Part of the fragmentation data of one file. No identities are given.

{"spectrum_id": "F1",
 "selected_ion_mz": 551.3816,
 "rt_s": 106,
 "peak_list": {"492.3114": 100,"549.5412": 40,"549.5583": 68,"549.5743": 59,"549.6061": 44}}

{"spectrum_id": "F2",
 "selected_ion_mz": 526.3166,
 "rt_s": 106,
 "peak_list": {"195.0036": 1,"274.0714": 1,"526.3174": 100}}

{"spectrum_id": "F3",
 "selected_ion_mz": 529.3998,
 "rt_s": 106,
 "peak_list": {"511.3925": 1,"529.4077": 100}}

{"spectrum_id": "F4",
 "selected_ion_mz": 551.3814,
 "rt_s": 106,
 "peak_list": {"206.0561": 1,"492.3095": 2,"549.5593": 1,"549.5786": 1,"549.6036": 1,"551.3787": 100}}

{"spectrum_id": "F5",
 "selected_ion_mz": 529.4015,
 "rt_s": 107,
 "peak_list": {"184.0751": 6,"258.1122": 2,"511.3933": 3,"527.6584": 1,"527.6738": 1,"529.3979": 100}}

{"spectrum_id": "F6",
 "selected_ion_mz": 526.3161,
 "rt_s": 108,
 "peak_list": {"195.0037": 1,"526.3177": 100}}

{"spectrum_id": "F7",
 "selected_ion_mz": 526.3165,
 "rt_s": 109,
 "peak_list": {"195.0031": 1,"526.3170": 100}}

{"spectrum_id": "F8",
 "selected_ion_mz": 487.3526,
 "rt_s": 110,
 "peak_list": {"216.0668": 2,"315.3431": 1,"346.3370": 19,"352.1560": 3,"366.1714": 4,"366.1799": 2,"426.3038": 4,"469.3499": 12,"485.3343": 1,"485.3474": 1,"485.7325": 1,"485.7545": 1,"485.7702": 2,"487.3481": 100}}

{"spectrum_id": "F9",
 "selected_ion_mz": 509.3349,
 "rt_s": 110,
 "peak_list": {"238.0461": 2,"448.2820": 2,"448.2879": 2,"466.2954": 7,"491.3333": 1,"507.6563": 1,"507.6789": 1,"509.3280": 100}}

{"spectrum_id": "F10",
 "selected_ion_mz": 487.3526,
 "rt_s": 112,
 "peak_list": {"346.3347": 86,"469.3447": 100,"485.7477": 27}}

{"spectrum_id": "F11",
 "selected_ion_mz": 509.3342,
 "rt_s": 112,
 "peak_list": {"448.2842": 2,"466.2823": 1,"466.2943": 4,"507.6581": 1,"507.6797": 1,"509.3329": 100}}

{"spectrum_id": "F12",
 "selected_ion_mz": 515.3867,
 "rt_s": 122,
 "peak_list": {"513.7029": 1,"515.3928": 100}}

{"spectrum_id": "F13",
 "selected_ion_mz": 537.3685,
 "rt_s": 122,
 "peak_list": {"537.3755": 100,"537.3999": 1}}

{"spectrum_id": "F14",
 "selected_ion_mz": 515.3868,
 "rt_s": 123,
 "peak_list": {"497.3905": 100,"513.6938": 84,"513.7181": 78,"513.7339": 58}}

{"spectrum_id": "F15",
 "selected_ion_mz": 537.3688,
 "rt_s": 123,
 "peak_list": {"537.3759": 100}}

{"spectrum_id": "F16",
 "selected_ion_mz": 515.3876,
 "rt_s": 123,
 "peak_list": {"184.0757": 39,"260.1233": 32,"263.1464": 100,"497.3708": 68,"497.3849": 97,"513.6783": 60,"513.7068": 67,"513.7208": 46}}

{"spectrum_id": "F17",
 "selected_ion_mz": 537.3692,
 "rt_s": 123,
 "peak_list": {"535.5986": 100,"535.6155": 98}}

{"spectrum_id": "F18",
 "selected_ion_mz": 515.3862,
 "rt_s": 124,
 "peak_list": {"497.3890": 73,"513.6714": 58,"513.7037": 100,"513.7237": 90,"513.7424": 64}}

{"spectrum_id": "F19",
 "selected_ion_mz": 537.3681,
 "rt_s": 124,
 "peak_list": {"537.3798": 100}}

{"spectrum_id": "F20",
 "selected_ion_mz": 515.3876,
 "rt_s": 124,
 "peak_list": {"513.7011": 1,"515.3943": 100}}

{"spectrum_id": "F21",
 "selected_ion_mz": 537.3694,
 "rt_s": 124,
 "peak_list": {"206.0580": 1,"478.3024": 1,"535.5893": 1,"535.6226": 1,"535.6377": 1,"537.3692": 100}}

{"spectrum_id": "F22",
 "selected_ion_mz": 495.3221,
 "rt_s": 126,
 "peak_list": {"164.0096": 1,"243.0780": 1,"434.2644": 1,"434.2722": 2,"452.2729": 1,"452.2827": 4,"493.6995": 1,"495.3196": 100}}

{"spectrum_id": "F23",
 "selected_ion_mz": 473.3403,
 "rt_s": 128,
 "peak_list": {"221.0952": 1,"332.3222": 4,"455.3346": 11,"471.7756": 1,"471.7909": 1,"471.8073": 1,"471.8203": 1,"473.3398": 100}}

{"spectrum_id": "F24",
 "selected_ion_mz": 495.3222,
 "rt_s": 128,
 "peak_list": {"434.2707": 1,"452.2798": 2,"493.7101": 1,"495.3228": 100}}

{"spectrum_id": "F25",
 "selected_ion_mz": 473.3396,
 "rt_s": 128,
 "peak_list": {"332.3216": 3,"455.3318": 9,"471.7693": 1,"471.8073": 1,"473.3397": 100}}

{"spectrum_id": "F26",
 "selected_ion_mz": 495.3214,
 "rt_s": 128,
 "peak_list": {"434.2725": 1,"452.2827": 2,"493.6809": 1,"493.6953": 1,"493.7146": 1,"493.7296": 1,"495.3185": 100}}

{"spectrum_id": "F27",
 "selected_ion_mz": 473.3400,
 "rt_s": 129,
 "peak_list": {"221.0951": 1,"332.3229": 5,"412.2906": 1,"455.3336": 10,"471.7929": 1,"471.8066": 1,"473.3405": 100}}

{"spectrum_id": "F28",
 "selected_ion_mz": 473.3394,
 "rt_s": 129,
 "peak_list": {"332.3230": 17,"455.3335": 100,"471.7864": 16,"471.8003": 16}}

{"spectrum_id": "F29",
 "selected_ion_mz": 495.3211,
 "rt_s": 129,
 "peak_list": {"495.3327": 100}}

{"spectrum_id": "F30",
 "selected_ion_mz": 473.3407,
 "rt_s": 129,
 "peak_list": {"221.0960": 1,"332.3237": 4,"455.3349": 13,"471.7848": 1,"471.8056": 1,"471.8241": 1,"473.3391": 100}}

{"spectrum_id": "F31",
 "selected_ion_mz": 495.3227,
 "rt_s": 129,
 "peak_list": {"434.2752": 1,"452.2865": 2,"493.6814": 1,"493.7052": 1,"493.7224": 1,"495.3270": 100}}

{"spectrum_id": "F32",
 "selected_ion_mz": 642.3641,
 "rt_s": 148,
 "peak_list": {"642.3585": 100}}

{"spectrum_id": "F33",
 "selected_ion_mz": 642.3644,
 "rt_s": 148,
 "peak_list": {"283.0201": 1,"362.0884": 1,"642.3637": 100}}

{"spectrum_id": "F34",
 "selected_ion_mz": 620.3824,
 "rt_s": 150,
 "peak_list": {"360.3524": 7,"602.3747": 100,"603.3787": 50,"620.3874": 33}}

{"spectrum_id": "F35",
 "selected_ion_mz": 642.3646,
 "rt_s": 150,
 "peak_list": {"642.3660": 100}}

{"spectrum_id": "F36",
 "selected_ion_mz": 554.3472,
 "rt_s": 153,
 "peak_list": {"554.3475": 100}}

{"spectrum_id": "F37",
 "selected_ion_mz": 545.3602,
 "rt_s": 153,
 "peak_list": {"527.3528": 1,"545.3664": 100}}

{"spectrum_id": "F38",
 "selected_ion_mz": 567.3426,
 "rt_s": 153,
 "peak_list": {"567.3457": 100}}

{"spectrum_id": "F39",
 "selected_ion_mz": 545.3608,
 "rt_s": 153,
 "peak_list": {"265.0857": 1,"360.3530": 4,"440.3185": 1,"527.3524": 5,"543.5862": 1,"545.3613": 100}}

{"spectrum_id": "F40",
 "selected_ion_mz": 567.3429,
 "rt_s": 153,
 "peak_list": {"480.3156": 100}}
